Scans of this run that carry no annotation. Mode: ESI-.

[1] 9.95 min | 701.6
641.6 100
642.6 52
312.3 42
643.6 22
313.3 8
476.3 6
516.3 5
496.3 4
477.3 3
456.3 3
305.0 2
283.3 2
540.3 2

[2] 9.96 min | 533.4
473.4 100
474.4 31
475.4 7
533.4 4
192.1 2

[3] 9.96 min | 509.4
509.3 100
433.3 49

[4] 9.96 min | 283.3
283.3 100
265.3 1
283.2 1

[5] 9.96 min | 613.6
283.3 100
284.3 17
285.3 2

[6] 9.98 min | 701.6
641.6 100
642.6 41
312.3 19
643.6 14
313.3 6
283.3 6
496.3 4
497.3 3
476.3 3
456.3 2
643.0 2

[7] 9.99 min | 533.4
473.4 100
474.4 41
475.4 11
473.3 4
533.4 4
126.9 4
219.1 3

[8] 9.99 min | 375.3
246.2 100

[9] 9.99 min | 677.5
126.9 100
677.5 49

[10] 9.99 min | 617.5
601.4 100
531.4 96
363.2 82
283.3 72
284.3 42
602.5 41
285.3 29
532.4 28
617.5 25
126.9 18
283.3 17
286.3 16
364.2 13
603.4 12
365.2 10
533.4 10

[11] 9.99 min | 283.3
283.3 100
281.2 2
221.1 1

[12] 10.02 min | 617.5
601.5 100
531.4 88
363.2 86
284.3 64
283.3 47
602.5 45
617.5 37
126.9 32
532.4 31
364.2 21
533.4 15
283.2 13
603.4 13
285.3 12

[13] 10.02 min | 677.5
126.9 100

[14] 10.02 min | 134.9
134.9 100

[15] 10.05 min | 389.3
329.3 100

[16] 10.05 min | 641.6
641.6 100
309.3 69
310.3 53
178.1 34
161.1 23

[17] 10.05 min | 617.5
363.2 100
601.5 93
531.4 84
532.4 64
617.5 45
364.2 39
602.5 36
283.3 30
126.9 29
603.4 25
284.3 21
533.4 19
310.3 16
365.2 14
532.4 11
365.2 10
285.3 10

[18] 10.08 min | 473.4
473.4 100
387.3 34
473.3 25

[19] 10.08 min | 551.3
533.4 100
534.4 98
138.9 87

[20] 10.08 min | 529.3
529.5 100
367.4 25
126.9 21
473.2 19
331.2 17

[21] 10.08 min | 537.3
475.4 100
124.9 97
126.9 60
126.9 45
387.3 31
473.4 28

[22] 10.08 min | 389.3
329.3 100

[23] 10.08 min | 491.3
178.9 100

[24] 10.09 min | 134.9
134.9 100

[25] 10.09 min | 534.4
473.4 100
474.4 37
475.4 10
534.3 4
457.4 4
219.1 4

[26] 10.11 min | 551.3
533.4 100
126.9 67
138.9 61
534.3 54
533.4 40

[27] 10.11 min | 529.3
529.5 100
467.2 69

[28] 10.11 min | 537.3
124.9 100
475.4 69
126.9 66
476.4 35
477.3 24
477.4 18

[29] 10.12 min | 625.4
625.4 100
126.9 40
163.0 25
130.9 25
119.0 23
255.2 18

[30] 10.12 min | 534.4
473.4 100
474.4 34
475.4 14
126.9 2

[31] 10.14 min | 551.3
140.9 100
533.4 71
403.3 60
220.1 55
138.9 43
126.9 42
178.1 42

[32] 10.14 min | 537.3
475.4 100
124.9 82
476.4 76
126.9 41
126.9 28
214.1 24
479.3 23
283.3 22

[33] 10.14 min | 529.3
529.5 100
367.4 45

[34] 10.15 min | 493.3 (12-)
449.3 100
363.2 58
433.3 40
450.3 25
126.9 17
435.3 12
457.4 11
434.3 11
154.1 9

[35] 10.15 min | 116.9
116.9 100
100.9 35

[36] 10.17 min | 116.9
116.9 100

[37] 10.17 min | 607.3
116.9 100
605.4 45

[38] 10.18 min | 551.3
534.4 100
533.4 89
535.4 35

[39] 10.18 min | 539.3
124.9 100
126.9 32

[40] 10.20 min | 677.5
126.9 100

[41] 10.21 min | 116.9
116.9 100
100.9 69

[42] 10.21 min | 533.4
473.4 100
474.4 32
475.4 10
126.9 4
533.4 3
219.1 2
457.4 2

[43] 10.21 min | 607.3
126.9 100
116.9 86
531.4 68
171.4 44

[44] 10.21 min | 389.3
329.3 100

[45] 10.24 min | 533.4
473.4 100
474.4 37
475.4 9
473.4 4
126.9 4
533.4 3
219.1 2

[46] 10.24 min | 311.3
311.3 100

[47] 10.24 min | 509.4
509.3 100

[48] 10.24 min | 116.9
116.9 100
100.9 44

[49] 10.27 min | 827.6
255.2 100
281.2 96
491.3 25
256.2 17
282.3 13
755.6 11
756.6 11
517.3 11
492.3 8
235.1 5
126.9 4

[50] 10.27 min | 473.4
473.4 100

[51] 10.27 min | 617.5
363.2 100
601.5 78
531.4 75
602.5 29
617.5 27
364.2 25
532.4 25
284.3 17
365.2 15
283.3 13
126.9 11
603.5 10
533.4 8
126.9 7
205.2 6
600.3 6

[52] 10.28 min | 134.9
134.9 100

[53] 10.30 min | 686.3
641.6 100
642.6 37
312.3 13
116.9 8
283.3 5
126.9 5
134.9 4
329.3 4
416.3 4
412.2 4
456.3 3

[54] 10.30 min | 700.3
641.6 100
642.6 30
312.3 20
313.3 4
476.3 4
126.9 4
698.4 2
516.3 2

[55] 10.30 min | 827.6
255.2 100
281.2 96
491.3 28
755.6 17
282.3 14
126.9 12
256.2 10
756.6 8
517.3 7
235.1 7
492.3 5
499.3 4
253.1 4
757.6 4
116.9 3
305.2 3
161.0 3
257.0 2

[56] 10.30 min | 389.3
329.3 100
389.3 70

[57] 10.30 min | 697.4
697.4 100
367.4 36
236.1 35
126.9 25
312.3 17
621.4 14
652.6 12
237.1 10
460.3 10
653.4 9
368.4 8
138.7 8
103.0 7
622.3 7

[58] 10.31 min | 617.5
363.2 100
531.4 98
601.5 73
126.9 62
617.5 45
532.4 42
602.5 36
124.9 26
364.2 24
603.4 17
283.3 15
533.4 15
617.5 12
365.2 11
311.3 8
161.1 8

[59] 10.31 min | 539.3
126.9 100
124.9 61
389.3 30
431.4 18
494.3 17

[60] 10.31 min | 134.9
134.9 100

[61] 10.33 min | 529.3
529.5 100
367.4 30
126.9 29

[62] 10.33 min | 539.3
126.9 100
124.9 36
389.3 13
390.3 8

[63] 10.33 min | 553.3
138.9 100
533.4 83
140.9 82
534.4 48
121.0 40

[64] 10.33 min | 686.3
641.6 100
642.6 32
312.3 9
134.9 6
116.9 6
329.3 5
126.9 4
641.6 4

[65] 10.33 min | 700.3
641.6 100
642.6 42
312.3 25
313.3 6
516.3 4
126.9 4
643.6 3
698.4 2
476.3 2
456.3 2

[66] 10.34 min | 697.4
697.4 100
126.9 24
312.3 24
367.4 24
236.1 22
621.4 21
654.4 14
653.4 12
476.3 12
653.6 12
622.4 11
635.6 11
697.1 10
540.3 9
365.3 8
206.0 8
648.4 8
679.4 8

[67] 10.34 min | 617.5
363.2 100
531.4 75
601.5 74
126.9 53
602.5 32
617.5 31
364.2 23
532.4 18
126.9 13
603.5 13
284.3 11
124.9 9
283.3 9
533.4 8
365.2 6

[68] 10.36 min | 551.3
533.4 100
140.9 79
138.9 39
534.3 24
535.3 21

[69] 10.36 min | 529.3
529.5 100
467.2 72
199.2 40

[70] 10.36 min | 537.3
475.4 100
124.9 90
126.9 87
476.4 39
474.4 27
389.3 18
389.2 15

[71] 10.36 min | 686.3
641.6 100
642.6 27
116.9 16
312.3 10
134.9 6
456.3 6
413.5 5

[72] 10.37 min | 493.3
363.2 100
433.3 76
342.7 9

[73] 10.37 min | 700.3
641.6 100
642.6 31
312.3 24
313.3 4
516.3 3
496.3 3
126.9 3
314.3 2
643.6 2
285.0 2
456.3 2

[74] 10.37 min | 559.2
124.9 100
126.9 83
227.2 28
501.4 16
126.9 15
116.9 14
256.2 13

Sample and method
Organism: Asparagopsis taxiformis
Instrument: Bruker timsTOF
Study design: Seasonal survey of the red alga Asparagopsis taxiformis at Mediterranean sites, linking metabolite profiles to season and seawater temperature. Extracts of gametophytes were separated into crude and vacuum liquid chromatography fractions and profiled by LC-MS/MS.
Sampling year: 2022
Material: gametophyte thalli
Time: Summer
Run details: month: 6; chromatography: Reversed phase; Phenomenex Kinetex C18 (50 x 2.1mm,1.7um)
Title: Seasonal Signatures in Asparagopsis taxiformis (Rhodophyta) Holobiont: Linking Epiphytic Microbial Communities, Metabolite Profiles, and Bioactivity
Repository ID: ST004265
